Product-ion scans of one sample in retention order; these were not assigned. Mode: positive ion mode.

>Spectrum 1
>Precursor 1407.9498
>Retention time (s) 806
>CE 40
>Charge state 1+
(105.070, 38), (117.070, 46), (119.086, 28), (129.070, 20), (131.070, 21), (131.085, 40), (133.086, 25), (247.205, 24),
(291.231, 71), (642.420, 67), (651.534, 999)
END

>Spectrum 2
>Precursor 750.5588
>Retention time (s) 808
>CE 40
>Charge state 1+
(88.113, 999), (184.073, 20)
END

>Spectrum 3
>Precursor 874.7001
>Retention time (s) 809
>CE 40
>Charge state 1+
(71.074, 40), (86.097, 284), (98.985, 41), (125.000, 209), (184.073, 999), (816.646, 113)
END

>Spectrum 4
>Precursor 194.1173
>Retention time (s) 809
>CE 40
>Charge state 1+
(58.066, 203), (59.988, 26), (105.070, 35), (107.049, 141), (133.064, 41), (134.096, 48), (135.044, 735), (148.112, 87),
(152.070, 60), (176.108, 60), (194.117, 999)
END

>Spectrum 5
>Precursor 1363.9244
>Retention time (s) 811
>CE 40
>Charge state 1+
(95.086, 48), (105.070, 50), (109.101, 32), (115.055, 28), (117.070, 40), (119.086, 33), (131.085, 35), (247.206, 22),
(291.230, 30), (335.257, 23), (598.393, 45), (651.534, 999)
END

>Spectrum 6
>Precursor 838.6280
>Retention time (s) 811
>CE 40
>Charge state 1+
(67.055, 225), (69.071, 126), (71.073, 190), (71.086, 99), (81.070, 166), (83.086, 135), (85.102, 85), (86.097, 999),
(88.113, 79), (95.086, 159), (109.101, 100), (125.000, 152), (146.981, 836), (184.073, 757), (633.582, 93), (655.562, 507),
(779.552, 450), (838.626, 597)
END

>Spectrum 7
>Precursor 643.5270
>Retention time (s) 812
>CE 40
(57.071, 103), (58.899, 62), (59.061, 126), (67.055, 87), (85.947, 66), (88.113, 182), (379.136, 75), (606.384, 90),
(643.525, 999)
END

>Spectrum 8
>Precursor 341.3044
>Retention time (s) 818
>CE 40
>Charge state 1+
(57.071, 427), (69.071, 322), (71.086, 245), (74.061, 202), (341.304, 999)
END

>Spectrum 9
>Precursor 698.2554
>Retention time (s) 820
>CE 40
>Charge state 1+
(73.047, 606), (88.113, 95), (91.058, 711), (119.086, 45), (149.045, 470), (167.055, 488), (221.084, 478), (225.042, 999),
(227.022, 142), (239.094, 783), (266.999, 72), (281.051, 121), (283.029, 85), (285.010, 59), (295.103, 450), (299.061, 486),
(313.114, 85), (369.122, 401)
END

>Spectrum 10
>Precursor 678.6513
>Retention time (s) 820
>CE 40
(59.061, 999), (88.113, 26)
END

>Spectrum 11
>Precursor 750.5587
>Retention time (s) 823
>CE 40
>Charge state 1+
(88.113, 999)
END

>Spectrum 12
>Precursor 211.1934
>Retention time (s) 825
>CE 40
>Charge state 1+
(75.049, 23), (81.071, 31), (88.113, 999), (89.969, 22), (107.086, 34), (109.101, 27), (123.081, 23), (127.850, 24),
(135.080, 23), (147.116, 41), (151.112, 50), (190.810, 22)
END

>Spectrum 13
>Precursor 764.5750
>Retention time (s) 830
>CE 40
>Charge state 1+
(60.082, 80), (85.102, 20), (88.113, 27), (102.128, 999)
END

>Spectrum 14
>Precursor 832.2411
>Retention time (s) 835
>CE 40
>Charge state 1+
(73.048, 790), (91.058, 832), (149.045, 335), (167.055, 246), (221.084, 227), (225.043, 278), (239.094, 308), (266.998, 122),
(268.978, 156), (281.051, 170), (283.030, 144), (285.009, 298), (299.061, 625), (344.976, 178), (355.069, 999), (359.028, 186),
(415.036, 137), (429.088, 136)
END

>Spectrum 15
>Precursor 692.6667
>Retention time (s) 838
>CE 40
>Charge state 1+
(59.061, 999), (88.112, 33), (102.128, 38)
END

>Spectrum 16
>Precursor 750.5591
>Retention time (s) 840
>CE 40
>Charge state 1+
(88.113, 999)
END

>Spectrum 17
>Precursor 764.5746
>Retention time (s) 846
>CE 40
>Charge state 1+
(60.082, 86), (88.113, 49), (102.128, 999)
END

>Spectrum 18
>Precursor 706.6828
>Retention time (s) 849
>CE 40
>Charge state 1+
(59.061, 999), (88.113, 22)
END

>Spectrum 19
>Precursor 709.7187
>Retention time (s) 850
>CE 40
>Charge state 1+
(88.113, 999), (264.268, 94), (604.601, 33)
END

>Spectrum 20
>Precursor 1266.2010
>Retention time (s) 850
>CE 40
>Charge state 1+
(644.595, 999)
END

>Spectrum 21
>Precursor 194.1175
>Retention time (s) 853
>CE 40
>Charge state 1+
(58.066, 188), (107.049, 132), (118.002, 39), (122.096, 41), (133.065, 97), (134.096, 79), (135.044, 672), (148.112, 142),
(149.059, 62), (152.070, 87), (176.107, 101), (194.117, 999)
END

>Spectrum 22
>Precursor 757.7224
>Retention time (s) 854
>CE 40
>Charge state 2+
(123.269, 282), (137.640, 330), (201.440, 289), (211.921, 313), (216.202, 306), (269.367, 303), (299.061, 799), (427.087, 291),
(483.361, 454), (484.368, 432), (606.623, 535), (670.613, 999), (684.398, 344)
END

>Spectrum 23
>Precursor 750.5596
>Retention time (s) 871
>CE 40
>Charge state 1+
(88.113, 999)
END

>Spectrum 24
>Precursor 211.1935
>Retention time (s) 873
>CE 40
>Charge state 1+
(88.113, 999)
END

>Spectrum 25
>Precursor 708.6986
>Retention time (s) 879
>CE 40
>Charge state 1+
(59.061, 999), (88.113, 45), (102.128, 25), (327.078, 31), (439.204, 23), (607.395, 24)
END

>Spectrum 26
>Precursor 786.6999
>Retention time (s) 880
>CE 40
(81.070, 22), (86.097, 40), (88.113, 999), (125.000, 28), (173.132, 32), (184.073, 133)
END

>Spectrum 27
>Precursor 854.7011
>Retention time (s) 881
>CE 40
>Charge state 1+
(60.082, 999), (88.112, 47)
END

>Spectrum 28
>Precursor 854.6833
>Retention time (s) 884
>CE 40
(60.082, 999), (88.113, 38), (235.096, 23), (236.100, 20)
END

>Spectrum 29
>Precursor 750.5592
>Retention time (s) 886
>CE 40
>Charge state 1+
(88.113, 999)
END

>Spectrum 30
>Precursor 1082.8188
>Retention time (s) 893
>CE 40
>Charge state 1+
(118.101, 629), (256.201, 653), (369.306, 999), (394.963, 737), (531.774, 874), (636.476, 660), (861.625, 897)
END

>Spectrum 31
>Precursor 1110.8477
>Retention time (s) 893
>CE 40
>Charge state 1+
(88.113, 999), (208.053, 21)
END

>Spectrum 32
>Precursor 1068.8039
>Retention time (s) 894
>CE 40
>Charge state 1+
(77.537, 710), (88.113, 999), (139.440, 641), (162.560, 582), (971.697, 760)
END

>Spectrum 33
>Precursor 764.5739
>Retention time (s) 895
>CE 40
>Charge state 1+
(60.082, 80), (102.128, 999)
END

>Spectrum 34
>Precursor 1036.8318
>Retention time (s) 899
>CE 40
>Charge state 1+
(88.113, 999)
END

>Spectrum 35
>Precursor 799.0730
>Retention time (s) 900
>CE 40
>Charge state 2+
(123.117, 242), (168.549, 123), (183.065, 105), (184.072, 538), (185.080, 126), (250.262, 112), (283.263, 358), (288.733, 120),
(334.445, 114), (340.320, 405), (353.292, 999), (353.792, 126), (635.598, 264), (651.538, 349), (799.075, 390), (946.601, 230),
(1441.979, 154)
END

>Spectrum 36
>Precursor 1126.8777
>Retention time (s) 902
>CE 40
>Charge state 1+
(85.102, 117), (102.128, 999), (120.829, 125), (166.529, 131), (252.279, 135)
END

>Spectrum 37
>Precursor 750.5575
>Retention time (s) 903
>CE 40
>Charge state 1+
(88.113, 999)
END

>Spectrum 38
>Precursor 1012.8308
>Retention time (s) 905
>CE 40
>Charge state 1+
(88.113, 999)
END

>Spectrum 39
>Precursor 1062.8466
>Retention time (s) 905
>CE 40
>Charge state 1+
(88.113, 999)
END

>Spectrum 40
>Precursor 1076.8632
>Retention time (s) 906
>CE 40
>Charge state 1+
(85.102, 189), (102.128, 999)
END

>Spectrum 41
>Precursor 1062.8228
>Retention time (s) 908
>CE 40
(88.113, 999)
END

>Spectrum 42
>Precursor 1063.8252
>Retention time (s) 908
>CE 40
(88.113, 999), (89.116, 68)
END

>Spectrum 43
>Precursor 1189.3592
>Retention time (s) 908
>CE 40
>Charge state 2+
(202.107, 528), (228.122, 77), (283.263, 611), (284.186, 82), (284.266, 81), (285.180, 166), (324.215, 63), (340.320, 631),
(341.325, 101), (366.337, 52), (485.285, 76), (595.435, 53), (601.515, 63), (623.503, 67), (878.606, 61), (1189.363, 999),
(1673.098, 54), (1757.924, 54)
END

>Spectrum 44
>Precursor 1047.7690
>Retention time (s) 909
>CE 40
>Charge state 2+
(145.049, 295), (166.158, 81), (202.107, 639), (283.263, 890), (284.185, 97), (284.266, 128), (285.181, 129), (324.216, 100),
(340.320, 999), (341.323, 189), (485.285, 67), (623.502, 93), (737.524, 93), (778.560, 65), (1047.770, 815), (1389.955, 78),
(1390.956, 61), (1674.140, 80)
END

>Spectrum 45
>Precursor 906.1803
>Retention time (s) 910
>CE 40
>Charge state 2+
(145.049, 262), (202.107, 495), (283.262, 863), (284.185, 73), (284.266, 146), (285.180, 83), (324.216, 66), (340.320, 931),
(341.323, 191), (366.336, 63), (453.842, 84), (595.430, 101), (595.931, 83), (623.499, 91), (906.173, 999), (1106.778, 82),
(1389.959, 108), (1390.959, 97)
END

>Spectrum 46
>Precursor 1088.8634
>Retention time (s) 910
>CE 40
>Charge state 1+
(88.113, 999), (604.783, 24)
END

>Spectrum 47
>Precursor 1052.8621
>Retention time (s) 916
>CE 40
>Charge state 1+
(74.097, 77), (85.102, 219), (102.128, 999)
END

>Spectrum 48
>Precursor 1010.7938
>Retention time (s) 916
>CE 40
(86.929, 416), (88.113, 999), (96.993, 480), (124.160, 423), (197.023, 427), (473.947, 507), (689.055, 545), (900.376, 491)
END

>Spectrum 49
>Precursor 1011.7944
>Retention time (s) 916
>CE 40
(81.070, 913), (125.077, 827), (126.920, 794), (158.025, 781), (267.095, 999), (776.453, 914)
END

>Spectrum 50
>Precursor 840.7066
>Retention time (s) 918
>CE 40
(60.081, 342), (67.055, 512), (71.086, 399), (81.070, 810), (85.102, 428), (88.113, 824), (93.070, 319), (95.086, 763),
(101.060, 356), (115.997, 333), (183.797, 377), (184.073, 592), (185.081, 535), (329.698, 313), (366.058, 416), (441.321, 339),
(489.292, 436), (677.645, 999)
END

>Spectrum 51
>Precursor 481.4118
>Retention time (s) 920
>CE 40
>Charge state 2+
(67.055, 37), (71.086, 25), (79.055, 20), (81.070, 229), (84.081, 128), (95.086, 65), (102.092, 366), (123.117, 235),
(128.107, 25), (283.263, 560), (284.266, 48), (340.320, 478), (341.324, 51), (353.291, 39), (366.336, 22), (481.411, 999),
(540.424, 119), (679.563, 41)
END

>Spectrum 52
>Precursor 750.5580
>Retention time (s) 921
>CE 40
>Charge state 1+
(88.113, 999)
END

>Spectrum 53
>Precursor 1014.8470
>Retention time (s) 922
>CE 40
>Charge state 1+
(71.086, 21), (88.113, 999)
END

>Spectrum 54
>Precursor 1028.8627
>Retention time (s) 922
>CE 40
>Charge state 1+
(85.102, 241), (102.128, 999), (184.073, 29)
END

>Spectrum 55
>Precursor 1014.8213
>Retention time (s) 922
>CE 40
(71.086, 24), (88.113, 999)
END

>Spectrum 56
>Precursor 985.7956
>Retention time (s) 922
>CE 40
(71.094, 515), (95.086, 999), (164.153, 598), (279.225, 613), (375.084, 659), (712.835, 675)
END

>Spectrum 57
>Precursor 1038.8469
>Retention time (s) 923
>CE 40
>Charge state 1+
(88.113, 999)
END

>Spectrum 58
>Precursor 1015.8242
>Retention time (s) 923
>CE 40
(71.086, 25), (88.113, 999), (89.116, 83)
END

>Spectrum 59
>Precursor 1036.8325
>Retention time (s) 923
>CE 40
(76.085, 500), (88.112, 999), (232.991, 552), (323.947, 545), (339.678, 489), (462.004, 563)
END

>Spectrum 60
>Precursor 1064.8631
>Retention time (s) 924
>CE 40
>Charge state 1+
(88.113, 999)
END

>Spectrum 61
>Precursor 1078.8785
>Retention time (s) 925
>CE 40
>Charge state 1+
(85.102, 214), (102.128, 999)
END

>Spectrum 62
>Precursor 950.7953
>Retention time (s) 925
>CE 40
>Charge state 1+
(71.086, 62), (74.097, 73), (88.076, 38), (88.113, 999)
END

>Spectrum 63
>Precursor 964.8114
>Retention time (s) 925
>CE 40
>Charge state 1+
(85.102, 332), (88.113, 481), (102.128, 999)
END

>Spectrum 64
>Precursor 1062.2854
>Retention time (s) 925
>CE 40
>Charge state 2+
(166.158, 21), (202.107, 182), (203.110, 18), (283.263, 139), (284.185, 26), (284.265, 22), (285.181, 42), (311.293, 131),
(312.296, 23), (324.216, 31), (340.320, 131), (341.323, 28), (368.351, 145), (595.433, 17), (651.535, 16), (737.023, 16),
(751.534, 17), (1062.281, 999)
END

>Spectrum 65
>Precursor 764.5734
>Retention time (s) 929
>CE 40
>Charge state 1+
(60.082, 92), (102.128, 999)
END

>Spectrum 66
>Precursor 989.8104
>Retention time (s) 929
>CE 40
(74.097, 999), (88.113, 951), (237.881, 175), (638.943, 205)
END

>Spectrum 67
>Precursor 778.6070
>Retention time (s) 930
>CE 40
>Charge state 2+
(116.144, 56), (123.117, 254), (145.049, 203), (202.107, 378), (283.262, 351), (284.184, 54), (284.266, 55), (311.293, 344),
(312.297, 59), (340.320, 401), (341.323, 77), (368.351, 389), (369.355, 90), (453.842, 72), (467.856, 73), (778.604, 999),
(1106.778, 66), (1134.811, 67)
END

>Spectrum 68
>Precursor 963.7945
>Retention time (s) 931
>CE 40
(74.066, 300), (88.112, 999), (281.845, 345), (301.233, 342), (486.450, 334), (528.118, 331), (596.956, 420), (614.462, 373),
(627.018, 328), (704.153, 354), (725.837, 357), (923.426, 421)
END

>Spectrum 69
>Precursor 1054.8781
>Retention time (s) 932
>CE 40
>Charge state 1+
(74.097, 32), (85.102, 215), (102.128, 999)
END

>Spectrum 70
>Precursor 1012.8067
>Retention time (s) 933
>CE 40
(74.892, 913), (327.425, 952), (450.739, 878), (490.832, 999)
END

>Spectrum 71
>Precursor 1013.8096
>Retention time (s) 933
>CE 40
(84.148, 320), (87.780, 419), (96.588, 999), (109.388, 296), (117.276, 310), (199.569, 380), (408.716, 360), (471.148, 485),
(752.017, 378)
END

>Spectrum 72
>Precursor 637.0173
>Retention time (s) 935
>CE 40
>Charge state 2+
(95.086, 39), (102.092, 333), (123.117, 136), (128.107, 22), (145.049, 65), (202.107, 120), (283.262, 211), (284.185, 19),
(284.266, 17), (311.294, 190), (340.320, 229), (341.323, 23), (368.351, 221), (369.354, 24), (637.017, 999), (823.600, 72),
(824.603, 16), (851.632, 70)
END

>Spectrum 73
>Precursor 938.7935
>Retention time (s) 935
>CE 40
(88.113, 999), (262.253, 35)
END

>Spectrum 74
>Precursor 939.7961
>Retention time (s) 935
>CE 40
(88.113, 999), (89.116, 95), (262.252, 27)
END

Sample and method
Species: Mus musculus
Mass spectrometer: Thermo Q Exactive Plus Orbitrap
Time: 3 days post-surgery
Material: heart
Treatment: transverse aortic constriction
Genotype: Fgf21 floxed control (wild type)
Method: positive ion mode, reversed phase C18
Sample: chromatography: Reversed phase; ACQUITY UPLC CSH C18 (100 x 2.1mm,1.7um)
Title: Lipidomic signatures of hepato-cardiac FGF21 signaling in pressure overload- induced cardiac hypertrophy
